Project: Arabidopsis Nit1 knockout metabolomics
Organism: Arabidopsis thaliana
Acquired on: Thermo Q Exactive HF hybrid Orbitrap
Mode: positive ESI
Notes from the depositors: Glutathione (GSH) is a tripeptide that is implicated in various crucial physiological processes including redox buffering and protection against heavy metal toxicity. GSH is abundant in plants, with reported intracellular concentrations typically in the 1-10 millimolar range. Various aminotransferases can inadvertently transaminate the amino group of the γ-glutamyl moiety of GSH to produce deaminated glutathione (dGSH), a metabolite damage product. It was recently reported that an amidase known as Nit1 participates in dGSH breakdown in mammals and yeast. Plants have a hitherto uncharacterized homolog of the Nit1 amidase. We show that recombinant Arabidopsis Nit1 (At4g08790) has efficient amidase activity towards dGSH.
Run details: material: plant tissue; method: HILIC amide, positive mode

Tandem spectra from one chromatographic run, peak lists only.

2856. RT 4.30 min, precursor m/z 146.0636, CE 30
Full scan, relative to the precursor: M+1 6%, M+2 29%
• 55.0547|0.37
• 56.0497|0.04
• 58.9953|0.04
• 61.0110|0.30
• 65.0059|0.06
• 70.0651|0.04
• 75.0264|0.04
• 81.0334|0.05
• 82.0651|0.26
• 87.0265|0.24
• 98.0604|0.24
• 101.0422|0.33
• 105.0582|0.03
• 118.0657|0.04
• 121.9662|0.03
• 122.9699|0.03
• 128.0496|0.05
• 129.0368|0.06
• 146.0614|1.00

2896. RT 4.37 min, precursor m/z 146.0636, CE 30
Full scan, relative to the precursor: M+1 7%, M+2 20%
• 55.0546|0.44
• 60.9811|0.04
• 61.0109|0.41
• 65.0057|0.18
• 70.0652|0.05
• 81.0335|0.10
• 82.0653|0.30
• 87.0264|0.38
• 92.0244|0.06
• 98.0600|0.27
• 101.0425|0.41
• 101.9057|0.05
• 121.9662|0.07
• 129.0368|0.10
• 146.0619|1.00

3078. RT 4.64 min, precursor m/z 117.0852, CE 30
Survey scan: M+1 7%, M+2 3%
• 71.0492|0.03
• 75.0634|0.01
• 89.0902|0.09
• 107.1009|0.01
• 117.0852|1.00

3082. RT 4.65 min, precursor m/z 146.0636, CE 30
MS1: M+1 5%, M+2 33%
• 55.0547|0.45
• 58.9957|0.04
• 61.0110|0.41
• 65.0059|0.17
• 75.0266|0.05
• 81.0337|0.07
• 82.0652|0.38
• 87.0262|0.31
• 87.0805|0.06
• 98.0602|0.19
• 101.0423|0.35
• 118.0655|0.05
• 121.9665|0.07
• 122.9698|0.06
• 129.0369|0.06
• 146.0614|1.00

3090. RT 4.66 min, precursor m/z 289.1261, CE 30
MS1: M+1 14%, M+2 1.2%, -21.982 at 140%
• 127.0390|0.02
• 289.1259|1.00

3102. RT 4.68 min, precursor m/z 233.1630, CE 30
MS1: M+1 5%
• 117.0851|1.00

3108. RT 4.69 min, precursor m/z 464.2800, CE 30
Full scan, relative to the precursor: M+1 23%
• 100.1121|0.03
• 117.0851|1.00
• 168.1390|0.02
• 186.1490|0.56

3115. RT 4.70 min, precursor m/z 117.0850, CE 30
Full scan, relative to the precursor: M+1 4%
• 75.0634|0.02
• 89.0902|0.10
• 107.1007|0.01
• 117.0852|1.00

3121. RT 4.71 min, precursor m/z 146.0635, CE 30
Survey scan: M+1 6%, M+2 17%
• 55.0546|0.34
• 61.0109|0.38
• 65.0058|0.13
• 81.0339|0.06
• 82.0652|0.26
• 87.0264|0.21
• 98.0603|0.25
• 101.0422|0.27
• 103.9712|0.03
• 118.0646|0.04
• 121.9665|0.06
• 128.0496|0.05
• 129.0369|0.03
• 146.0611|1.00

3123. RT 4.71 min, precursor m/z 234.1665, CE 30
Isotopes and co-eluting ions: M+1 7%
• 117.0852|1.00
• 118.0893|0.70

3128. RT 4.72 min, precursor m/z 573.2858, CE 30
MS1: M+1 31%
• 117.0852|1.00

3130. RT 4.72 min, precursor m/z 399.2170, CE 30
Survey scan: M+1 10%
• 117.0852|1.00
